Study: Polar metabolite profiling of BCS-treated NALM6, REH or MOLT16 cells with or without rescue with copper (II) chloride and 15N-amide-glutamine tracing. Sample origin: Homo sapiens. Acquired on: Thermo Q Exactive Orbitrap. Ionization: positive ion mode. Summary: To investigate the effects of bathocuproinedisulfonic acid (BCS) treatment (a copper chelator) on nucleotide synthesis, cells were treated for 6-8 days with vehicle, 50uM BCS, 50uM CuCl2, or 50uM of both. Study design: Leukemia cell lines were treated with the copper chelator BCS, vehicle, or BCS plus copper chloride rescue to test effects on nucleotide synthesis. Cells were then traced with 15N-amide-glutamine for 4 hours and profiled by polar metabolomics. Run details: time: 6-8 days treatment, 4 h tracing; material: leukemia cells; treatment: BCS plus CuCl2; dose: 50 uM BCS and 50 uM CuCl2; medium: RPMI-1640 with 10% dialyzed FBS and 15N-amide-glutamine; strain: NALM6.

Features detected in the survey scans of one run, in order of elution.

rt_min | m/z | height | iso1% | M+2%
11.17 | 551.955 | 8.1e4 | - | -
11.17 | 178.109 | 7.7e4 | - | -
11.17 | 476.101 | 7.3e4 | - | -
11.17 | 229.034 | 7.1e4 | - | -
11.17 | 81.999 | 6.4e4 | - | -
11.17 | 82.220 | 6.3e4 | - | -
11.20 | 561.920 | 1.2e5 | - | -
11.20 | 286.055 | 7.8e4 | - | -
11.20 | 173.056 | 7.6e4 | - | -
11.20 | 560.923 | 7.4e4 | - | -
11.20 | 603.946 | 6.0e4 | - | -
11.22 | 102.128 | 1.3e5 | - | -
11.25 | 247.092 | 6.3e5 | - | -
11.25 | 295.112 | 5.9e5 | - | -
11.25 | 415.097 | 5.8e5 | - | -
11.25 | 260.075 | 5.8e5 | - | -
11.25 | 185.092 | 5.8e5 | - | -
11.25 | 250.092 | 5.6e5 | - | -
11.25 | 132.066 | 5.2e5 | - | -
11.25 | 293.097 | 4.9e5 | - | -
11.25 | 289.054 | 4.5e5 | - | -
11.25 | 195.077 | 4.3e5 | - | -
11.25 | 339.102 | 4.1e5 | - | -
11.25 | 324.091 | 3.9e5 | - | -
11.25 | 505.070 | 3.8e5 | - | -
11.25 | 132.077 | 3.7e5 | - | -
11.25 | 149.064 | 3.7e5 | 18 | -
11.25 | 171.077 | 3.4e5 | - | -
11.25 | 304.065 | 3.1e5 | - | -
11.25 | 259.092 | 3.0e5 | - | -
11.25 | 214.071 | 2.9e5 | - | -
11.25 | 203.067 | 2.7e5 | - | -
11.25 | 263.086 | 2.5e5 | - | -
11.25 | 320.107 | 2.4e5 | - | -
11.25 | 242.065 | 2.3e5 | - | -
11.25 | 164.103 | 2.3e5 | - | -
11.25 | 288.070 | 2.2e5 | - | -
11.25 | 258.060 | 2.1e5 | - | -
11.25 | 217.082 | 2.1e5 | - | -
11.25 | 364.097 | 2.1e5 | - | -
11.25 | 203.103 | 2.1e5 | - | -
11.25 | 430.029 | 2.0e5 | - | -
11.25 | 233.076 | 2.0e5 | - | -
11.25 | 189.087 | 1.8e5 | - | -
11.25 | 229.081 | 1.8e5 | - | -
11.25 | 149.071 | 1.6e5 | - | -
11.25 | 147.077 | 1.4e5 | - | -
11.25 | 185.056 | 1.4e5 | - | -
11.25 | 332.059 | 1.3e5 | - | -
11.25 | 137.071 | 1.3e5 | - | -
11.25 | 190.071 | 1.2e5 | - | -
11.25 | 204.087 | 1.2e5 | - | -
11.25 | 291.081 | 1.2e5 | - | -
11.25 | 153.066 | 1.2e5 | - | -
11.25 | 436.107 | 1.2e5 | - | -
11.25 | 196.061 | 1.1e5 | - | -
11.25 | 350.071 | 1.1e5 | - | -
11.25 | 224.055 | 1.1e5 | - | -
11.25 | 273.071 | 1.0e5 | - | -
11.25 | 143.082 | 9.4e4 | - | -
11.25 | 174.076 | 8.9e4 | - | -
11.25 | 246.060 | 8.2e4 | - | -
11.25 | 155.045 | 7.9e4 | - | -
11.25 | 154.074 | 7.0e4 | - | -
11.25 | 156.066 | 5.7e4 | - | -
11.27 | 191.066 | 4.5e5 | - | -
11.27 | 340.086 | 4.3e5 | - | -
11.27 | 314.107 | 1.9e5 | - | -
11.27 | 252.071 | 1.7e5 | - | -
11.27 | 261.060 | 1.6e5 | - | -
11.27 | 227.183 | 1.5e5 | - | -
11.27 | 137.059 | 1.4e5 | - | -
11.27 | 553.945 | 1.3e5 | - | -
11.27 | 350.062 | 1.3e5 | - | -
11.27 | 86.060 | 1.2e5 | - | -
11.27 | 348.091 | 1.2e5 | - | -
11.27 | 106.050 | 1.2e5 | - | -
11.27 | 194.085 | 1.0e5 | - | -
11.27 | 567.968 | 9.6e4 | - | -
11.27 | 280.065 | 8.7e4 | - | -
11.27 | 569.962 | 8.7e4 | - | -
11.27 | 287.039 | 8.5e4 | - | -
11.27 | 268.065 | 8.2e4 | - | -
11.27 | 164.128 | 6.3e4 | - | -
11.27 | 155.034 | 6.2e4 | - | -
11.27 | 376.086 | 6.0e4 | - | -
11.27 | 367.055 | 5.5e4 | - | -
11.27 | 96.044 | 5.3e4 | - | -
11.27 | 545.959 | 5.3e4 | - | -
11.30 | 246.984 | 5.7e5 | - | -
11.30 | 224.076 | 5.7e5 | - | -
11.30 | 228.195 | 5.1e5 | - | -
11.30 | 251.087 | 2.9e5 | - | -
11.30 | 420.331 | 2.9e5 | - | -
11.30 | 414.005 | 2.6e5 | - | -
11.30 | 382.077 | 2.4e5 | - | -
11.30 | 239.139 | 2.4e5 | - | -
11.30 | 759.969 | 2.0e5 | 35 | 110
11.30 | 348.069 | 1.9e5 | - | -
11.30 | 441.065 | 1.6e5 | - | -
11.30 | 285.093 | 1.5e5 | - | -
11.30 | 438.123 | 1.4e5 | - | -
11.30 | 184.067 | 1.3e5 | - | -
11.30 | 234.041 | 1.2e5 | - | -
11.30 | 209.077 | 9.9e4 | - | -
11.30 | 305.048 | 9.9e4 | - | -
11.30 | 680.474 | 8.0e4 | - | -
11.30 | 116.034 | 7.2e4 | - | -
11.30 | 200.056 | 6.1e4 | - | -
11.30 | 427.986 | 6.1e4 | - | -
11.30 | 312.114 | 5.8e4 | - | -
11.30 | 283.092 | 5.7e4 | - | -
11.30 | 416.081 | 5.5e4 | - | -
11.30 | 256.175 | 5.5e4 | - | -
11.30 | 243.026 | 5.5e4 | - | -
11.30 | 349.086 | 5.3e4 | - | -
11.32 | 122.097 | 5.6e5 | - | -
11.32 | 171.113 | 5.5e5 | 9 | -
11.32 | 133.061 | 2.5e5 | - | -
11.32 | 529.989 | 1.6e5 | - | -
11.32 | 90.055 | 1.5e5 | - | -
11.32 | 184.065 | 1.3e5 | - | -
11.32 | 147.092 | 9.0e4 | - | -
11.32 | 312.091 | 7.6e4 | - | -
11.32 | 445.977 | 6.8e4 | - | -
11.32 | 159.157 | 6.3e4 | - | -
11.32 | 384.294 | 6.3e4 | - | -
11.32 | 176.056 | 5.7e4 | - | -
11.32 | 444.078 | 5.7e4 | - | -
11.32 | 475.094 | 5.7e4 | - | -
11.32 | 123.092 | 5.5e4 | - | -
11.32 | 149.058 | 5.2e4 | - | -
11.35 | 134.045 | 5.7e5 | - | -
11.35 | 120.066 | 5.3e5 | - | -
11.35 | 178.048 | 4.7e5 | - | -
11.35 | 104.071 | 3.8e5 | - | -
11.35 | 319.112 | 2.2e5 | - | -
11.35 | 178.071 | 1.8e5 | - | -
11.35 | 227.223 | 1.1e5 | - | -
11.35 | 190.108 | 1.0e5 | - | -
11.35 | 146.981 | 1.0e5 | - | -
11.35 | 317.047 | 8.3e4 | - | -
11.35 | 128.071 | 8.1e4 | - | -
11.35 | 143.045 | 7.9e4 | - | -
11.35 | 461.015 | 7.9e4 | - | -
11.35 | 446.020 | 7.8e4 | - | -
11.35 | 209.003 | 7.4e4 | - | -
11.35 | 93.021 | 6.4e4 | - | -
11.35 | 127.039 | 5.2e4 | - | -
11.37 | 200.030 | 2.9e5 | - | -
11.37 | 88.039 | 9.0e4 | - | -
11.37 | 424.108 | 8.3e4 | - | -
11.37 | 744.080 | 7.0e4 | - | -
11.37 | 219.057 | 6.6e4 | - | -
11.37 | 156.102 | 5.9e4 | - | -
11.37 | 132.102 | 5.4e4 | - | -
11.37 | 161.056 | 5.1e4 | - | -
11.40 | 81.045 | 2.4e5 | - | -
11.40 | 99.055 | 1.3e5 | - | -
11.42 | 360.112 | 3.0e5 | - | -
11.42 | 391.043 | 2.6e5 | - | -
11.42 | 307.065 | 1.8e5 | - | -
11.42 | 362.118 | 1.1e5 | - | -
11.42 | 243.073 | 1.1e5 | - | -
11.42 | 395.998 | 1.1e5 | - | -
11.42 | 205.082 | 9.4e4 | - | -
11.42 | 377.165 | 8.5e4 | - | -
11.42 | 283.077 | 6.6e4 | - | -
11.42 | 247.055 | 6.1e4 | - | -
11.42 | 380.080 | 5.0e4 | - | -
11.44 | 305.097 | 1.9e5 | - | -
11.44 | 327.078 | 1.1e5 | - | -
11.44 | 172.061 | 9.7e4 | - | -
11.44 | 312.018 | 6.6e4 | - | -
11.44 | 440.081 | 5.2e4 | - | -
11.52 | 365.067 | 4.1e5 | - | -
11.52 | 262.055 | 1.1e5 | - | -
11.52 | 375.052 | 1.0e5 | - | -
11.52 | 381.041 | 1.0e5 | - | -
11.52 | 243.049 | 8.5e4 | - | -
11.52 | 392.968 | 5.8e4 | - | -
11.52 | 185.056 | 5.6e4 | - | -
11.54 | 447.018 | 4.1e5 | 16 | -
11.54 | 140.995 | 1.5e5 | - | -
11.54 | 484.276 | 1.4e5 | 36 | -
11.54 | 136.112 | 1.3e5 | - | -
11.54 | 475.069 | 1.0e5 | - | -
11.54 | 446.034 | 1.0e5 | - | -
11.54 | 351.102 | 9.0e4 | - | -
11.54 | 164.085 | 7.5e4 | - | -
11.54 | 251.068 | 7.3e4 | - | -
11.54 | 299.037 | 6.3e4 | - | -
11.54 | 254.086 | 5.7e4 | - | -
11.54 | 404.023 | 5.6e4 | - | -
11.54 | 297.038 | 5.3e4 | - | -
11.57 | 187.000 | 3.2e5 | - | -
11.57 | 118.079 | 2.3e5 | - | -
11.57 | 208.982 | 2.1e5 | - | -
11.57 | 462.992 | 1.9e5 | - | -
11.57 | 194.118 | 1.1e5 | - | -
